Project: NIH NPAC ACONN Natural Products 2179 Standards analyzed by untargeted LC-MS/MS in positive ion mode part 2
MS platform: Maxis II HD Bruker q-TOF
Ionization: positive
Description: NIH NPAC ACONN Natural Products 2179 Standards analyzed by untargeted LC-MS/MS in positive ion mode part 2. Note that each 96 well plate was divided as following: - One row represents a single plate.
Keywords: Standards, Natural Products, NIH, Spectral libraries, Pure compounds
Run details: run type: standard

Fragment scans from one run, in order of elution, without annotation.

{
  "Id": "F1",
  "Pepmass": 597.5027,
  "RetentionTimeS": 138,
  "peak_list": [[528.495,100],[519.490,18],[507.503,15],[528.995,14],[136.979,10],[537.499,10],[498.511,8],[529.499,7],[172.998,7],[451.492,6],[565.958,6],[472.494,6],[565.993,5],[442.487,5]]
}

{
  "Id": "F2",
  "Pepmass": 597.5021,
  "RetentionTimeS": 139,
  "peak_list": [[528.499,100],[519.493,30],[529.001,20],[565.975,12],[537.502,9],[507.497,8],[529.496,8],[172.997,8],[395.481,7],[154.987,6],[472.485,4],[543.960,4],[498.496,4],[395.972,4]]
}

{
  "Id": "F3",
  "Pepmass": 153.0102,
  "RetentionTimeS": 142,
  "peak_list": [[97.008,100],[78.997,70],[140.981,60],[123.010,38],[141.017,36],[118.016,33],[139.000,29],[109.010,23],[141.984,23],[101.014,22],[104.994,16],[108.991,16],[90.981,14],[104.959,12]]
}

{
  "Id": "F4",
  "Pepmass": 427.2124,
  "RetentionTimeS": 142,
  "peak_list": [[303.134,100],[365.052,98],[261.094,68],[248.086,58],[171.080,54],[249.091,48],[145.065,47],[275.109,42],[347.047,41],[237.027,39],[219.078,36],[231.080,36],[283.114,35],[285.123,33]]
}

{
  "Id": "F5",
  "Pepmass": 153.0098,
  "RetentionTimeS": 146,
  "peak_list": [[97.008,100],[140.980,87],[78.997,74],[101.013,74],[118.018,51],[141.020,50],[123.010,46],[90.978,35],[88.993,27],[141.985,21],[106.993,19],[120.991,19],[109.148,18],[79.018,17]]
}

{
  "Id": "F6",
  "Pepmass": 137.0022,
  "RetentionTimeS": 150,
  "peak_list": [[95.009,100],[95.999,36],[86.004,33],[86.991,31],[104.015,24],[77.987,16],[116.008,11],[77.000,7],[95.059,6],[109.987,5],[103.924,4],[118.948,3],[125.011,3]]
}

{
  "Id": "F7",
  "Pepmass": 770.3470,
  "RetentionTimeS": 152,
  "peak_list": [[366.169,100],[250.071,17],[367.171,15],[136.076,14],[770.353,12],[349.141,11],[179.036,10],[275.095,9],[247.098,6],[293.101,6],[99.081,5],[81.069,5],[72.081,5],[207.029,4]]
}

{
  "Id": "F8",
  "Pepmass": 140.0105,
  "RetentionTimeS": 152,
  "peak_list": [[97.007,100],[78.997,30],[119.013,18],[129.120,17],[125.004,16],[80.991,14],[99.002,14],[88.990,9],[97.998,7],[108.970,7],[121.989,5],[127.953,5],[108.990,4]]
}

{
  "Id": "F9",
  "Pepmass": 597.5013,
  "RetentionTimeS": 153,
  "peak_list": [[528.500,100],[528.998,29],[519.485,14],[529.500,12],[545.953,11],[154.985,10],[145.069,10],[565.961,9],[537.501,9],[507.500,9],[172.997,9],[472.485,8],[498.489,6],[519.771,6]]
}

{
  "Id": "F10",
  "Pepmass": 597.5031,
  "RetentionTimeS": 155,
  "peak_list": [[528.500,100],[519.489,27],[528.998,23],[565.960,13],[537.505,13],[136.973,12],[395.488,10],[538.008,10],[529.494,10],[519.989,9],[95.010,8],[154.988,8],[507.505,7],[472.498,7]]
}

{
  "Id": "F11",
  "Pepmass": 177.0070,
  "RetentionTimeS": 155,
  "peak_list": [[95.010,100],[104.015,43],[96.005,29],[116.006,17],[118.001,16],[86.004,14],[97.003,12],[117.002,10],[105.014,10],[125.011,10],[108.995,8],[87.000,8],[126.010,8],[146.010,6]]
}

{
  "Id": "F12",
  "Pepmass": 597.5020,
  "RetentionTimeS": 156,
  "peak_list": [[528.498,100],[529.001,27],[519.494,15],[537.507,13],[154.985,11],[507.503,10],[136.975,9],[529.503,7],[498.494,7],[321.928,6],[519.997,6],[565.978,6],[172.994,5],[519.708,4]]
}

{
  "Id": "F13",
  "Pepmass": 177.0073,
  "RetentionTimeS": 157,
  "peak_list": [[95.009,100],[104.014,42],[96.007,38],[86.003,25],[117.004,21],[116.006,15],[105.014,14],[117.999,13],[87.000,10],[108.997,10],[97.002,9],[126.009,7],[76.998,7],[125.011,7]]
}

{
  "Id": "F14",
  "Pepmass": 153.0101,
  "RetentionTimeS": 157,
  "peak_list": [[97.008,100],[140.979,49],[101.014,46],[104.995,41],[141.018,39],[141.987,28],[79.000,26],[90.949,20],[118.017,18],[109.011,16],[139.002,15],[88.964,15],[123.009,12],[142.972,12]]
}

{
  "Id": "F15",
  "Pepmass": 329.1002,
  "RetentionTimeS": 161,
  "peak_list": [[329.103,100],[79.021,27],[241.005,19],[181.018,18],[259.017,14],[255.020,12],[151.043,12],[81.069,11],[271.020,11],[175.017,9],[189.010,9],[268.996,9],[285.027,9],[325.006,9]]
}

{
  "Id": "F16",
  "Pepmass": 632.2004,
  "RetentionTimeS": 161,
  "peak_list": [[167.035,100],[195.030,90],[168.036,31],[326.091,30],[123.044,25],[479.153,22],[329.099,21],[381.089,20],[480.152,20],[99.081,20],[81.067,17],[196.031,16],[335.100,15],[291.127,12]]
}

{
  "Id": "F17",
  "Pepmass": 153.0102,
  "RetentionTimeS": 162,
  "peak_list": [[97.009,100],[78.999,51],[110.016,33],[141.990,29],[140.980,19],[106.973,18],[92.945,18],[101.012,17],[109.014,17],[139.006,15],[88.992,14],[104.998,13],[122.970,11],[90.946,11]]
}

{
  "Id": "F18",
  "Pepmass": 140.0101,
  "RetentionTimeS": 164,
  "peak_list": [[97.008,100],[99.005,49],[78.995,45],[88.006,36],[125.970,28],[128.999,28],[124.965,23],[98.005,23],[80.990,22],[99.983,22],[90.989,21],[110.011,21],[129.967,21],[80.025,18]]
}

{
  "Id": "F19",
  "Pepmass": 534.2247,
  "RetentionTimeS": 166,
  "peak_list": [[195.001,100],[176.991,75],[237.013,61],[456.210,35],[98.976,28],[525.288,24],[213.010,24],[116.987,20],[255.004,19],[377.319,18],[85.028,18],[423.326,17],[456.718,13],[134.996,11]]
}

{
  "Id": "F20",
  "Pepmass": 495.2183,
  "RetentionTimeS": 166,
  "peak_list": [[195.002,100],[176.990,59],[237.014,48],[134.997,24],[98.974,20],[116.987,19],[255.005,19],[213.012,18],[456.218,15],[85.028,12],[189.168,11],[153.009,11],[377.321,10],[423.330,9]]
}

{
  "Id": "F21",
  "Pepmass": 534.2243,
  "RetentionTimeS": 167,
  "peak_list": [[195.000,100],[176.990,53],[237.011,39],[98.975,33],[213.014,29],[456.216,28],[255.005,26],[423.327,21],[116.985,19],[525.291,17],[134.997,16],[85.028,15],[456.717,14],[457.217,12]]
}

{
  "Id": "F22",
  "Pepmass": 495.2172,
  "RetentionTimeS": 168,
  "peak_list": [[195.001,100],[176.992,97],[237.013,66],[98.975,34],[134.996,33],[377.327,19],[423.332,19],[196.998,18],[213.012,16],[201.165,14],[145.104,14],[85.030,12],[116.989,12],[238.017,12]]
}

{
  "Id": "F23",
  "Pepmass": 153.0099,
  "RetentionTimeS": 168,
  "peak_list": [[97.007,100],[78.997,52],[140.978,36],[74.930,30],[109.011,28],[141.019,23],[110.018,23],[104.991,18],[123.009,16],[118.016,15],[141.988,14],[98.084,13],[111.995,11],[72.968,11]]
}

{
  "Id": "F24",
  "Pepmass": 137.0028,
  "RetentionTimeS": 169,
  "peak_list": [[95.009,100],[96.000,65],[86.993,62],[104.016,33],[77.988,14],[86.003,11],[116.006,10],[85.987,5],[118.947,5],[108.013,5],[76.998,4],[80.012,4],[102.953,3]]
}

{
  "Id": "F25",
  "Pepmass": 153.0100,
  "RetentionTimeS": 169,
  "peak_list": [[97.008,100],[78.998,56],[74.930,48],[123.010,43],[141.016,41],[101.013,39],[104.993,33],[88.999,20],[90.901,17],[140.982,16],[124.987,12],[123.979,12],[110.019,12],[125.921,11]]
}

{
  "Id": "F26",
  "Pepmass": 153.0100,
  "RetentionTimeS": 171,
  "peak_list": [[97.007,100],[140.978,51],[110.020,36],[74.928,35],[101.014,34],[100.009,29],[123.009,27],[104.991,22],[150.967,18],[88.995,18],[106.958,17],[78.995,16],[90.947,16],[90.981,15]]
}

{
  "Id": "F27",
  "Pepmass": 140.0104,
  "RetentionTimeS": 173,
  "peak_list": [[97.007,100],[80.995,33],[109.978,29],[99.003,21],[117.014,19],[78.993,18],[77.978,16],[101.982,15],[132.999,14],[119.016,14],[88.993,12],[95.005,11],[104.014,10],[127.000,9]]
}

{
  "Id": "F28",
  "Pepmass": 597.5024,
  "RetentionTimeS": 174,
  "peak_list": [[528.497,100],[519.494,43],[529.003,43],[537.513,20],[451.493,18],[498.491,14],[247.937,11],[519.997,11],[529.513,11],[507.504,11],[154.984,11],[565.963,10],[537.998,10],[172.994,9]]
}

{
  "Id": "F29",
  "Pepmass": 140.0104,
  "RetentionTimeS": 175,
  "peak_list": [[97.008,100],[99.004,36],[117.012,36],[124.964,30],[96.991,20],[78.997,19],[131.997,16],[125.980,15],[87.998,14],[101.995,13],[91.948,12],[135.979,11],[80.990,11],[80.976,9]]
}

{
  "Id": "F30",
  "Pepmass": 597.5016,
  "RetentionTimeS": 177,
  "peak_list": [[528.497,100],[519.491,26],[529.002,21],[154.985,17],[507.509,17],[136.975,14],[170.960,14],[472.481,12],[172.996,11],[498.494,11],[537.495,11],[519.996,10],[565.969,10],[150.965,10]]
}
